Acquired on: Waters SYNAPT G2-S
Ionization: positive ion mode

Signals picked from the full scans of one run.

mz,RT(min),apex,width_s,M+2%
141.931,2.44,1.3e2,5,-
429.248,2.46,2.0e2,22,-
199.179,2.46,1.7e2,8,-
86.946,2.46,1.4e2,28,-
296.904,2.46,1.3e2,9,-
70.935,2.46,1.2e2,19,-
192.938,2.48,1.8e2,15,-
261.907,2.48,1.7e2,9,-
204.113,2.48,1.1e2,9,-
179.059,2.48,9.6e1,19,-
156.037,2.50,4.6e2,24,-
161.008,2.50,3.9e2,6,-
173.926,2.50,2.1e2,14,-
222.123,2.50,1.6e2,9,-
131.997,2.50,1.4e2,18,-
94.959,2.54,1.8e2,14,-
172.126,2.54,1.6e2,11,-
258.896,2.54,1.4e2,11,-
98.979,2.54,1.3e2,20,-
140.962,2.56,2.8e2,8,-
413.275,2.56,2.3e2,20,-
140.994,2.56,1.9e2,12,-
229.137,2.56,1.8e2,13,-
260.884,2.56,6.7e1,11,-
230.889,2.58,3.3e2,21,-
258.885,2.58,2.5e2,7,-
284.236,2.58,2.3e2,7,-
136.916,2.58,2.1e2,23,-
178.905,2.58,1.7e2,11,-
98.964,2.60,2.7e2,24,-
312.323,2.60,1.8e2,14,-
317.052,2.60,1.4e2,7,-
138.958,2.60,1.2e2,13,-
126.965,2.62,2.6e2,15,-
149.016,2.62,1.5e2,13,-
88.007,2.62,1.4e2,6,-
92.993,2.62,1.2e2,13,-
118.079,2.64,2.4e2,4,-
192.144,2.64,1.8e2,10,-
162.932,2.64,1.6e2,7,-
383.265,2.64,1.0e2,17,-
182.957,2.65,3.4e2,22,-
99.962,2.65,3.0e2,17,-
183.108,2.65,2.6e2,17,-
114.959,2.65,2.5e2,31,-
114.977,2.65,1.8e2,7,-
213.886,2.65,1.6e2,13,-
124.967,2.65,9.5e1,12,-
131.077,2.66,1.8e2,20,-
124.949,2.66,1.3e2,5,-
173.075,2.68,2.3e2,26,-
190.930,2.70,2.1e2,18,-
154.986,2.75,1.2e2,25,-
245.097,2.78,3.2e2,8,-
134.937,2.78,2.9e2,16,-
536.213,2.78,2.8e2,8,-
588.230,2.78,1.7e2,10,-
172.971,2.78,1.7e2,14,-
302.090,2.81,4.2e2,8,-
170.113,2.81,1.5e2,29,-
157.996,2.81,1.5e2,17,-
603.203,2.84,3.9e2,10,-
308.110,2.84,2.9e2,13,-
133.920,2.84,1.2e2,19,-
142.959,2.88,2.0e2,35,-
284.236,2.88,2.0e2,20,-
140.063,2.88,1.2e2,10,-
176.980,2.91,2.6e2,20,-
182.046,2.91,1.6e2,11,-
168.950,2.91,1.3e2,12,-
274.880,2.91,1.0e2,20,-
134.936,2.96,3.8e2,49,-
193.926,2.96,2.6e2,14,-
209.977,2.96,1.5e2,30,-
150.909,2.96,1.0e2,20,-
282.903,2.96,1.0e2,14,-
131.924,2.99,3.1e2,14,-
273.885,2.99,1.1e2,9,-
202.891,2.99,1.0e2,13,-
104.002,3.02,3.9e2,21,-
246.861,3.02,3.2e2,22,-
209.924,3.02,2.9e2,19,-
166.954,3.02,1.7e2,19,-
312.329,3.02,1.4e2,34,-
280.872,3.02,1.1e2,18,-
136.925,3.04,2.4e2,7,-
219.935,3.04,1.8e2,14,-
309.939,3.04,1.4e2,14,-
272.878,3.04,1.2e2,26,-
189.937,3.04,8.7e1,12,-
161.091,3.06,2.2e2,50,-
179.059,3.06,1.8e2,11,-
162.932,3.06,1.6e2,15,-
197.017,3.06,1.3e2,23,-
116.969,3.08,2.4e2,15,-
155.969,3.08,1.6e2,12,-
127.950,3.08,1.2e2,16,-
136.915,3.11,1.9e2,17,-
182.981,3.11,1.3e2,10,-
195.909,3.16,2.6e2,20,-
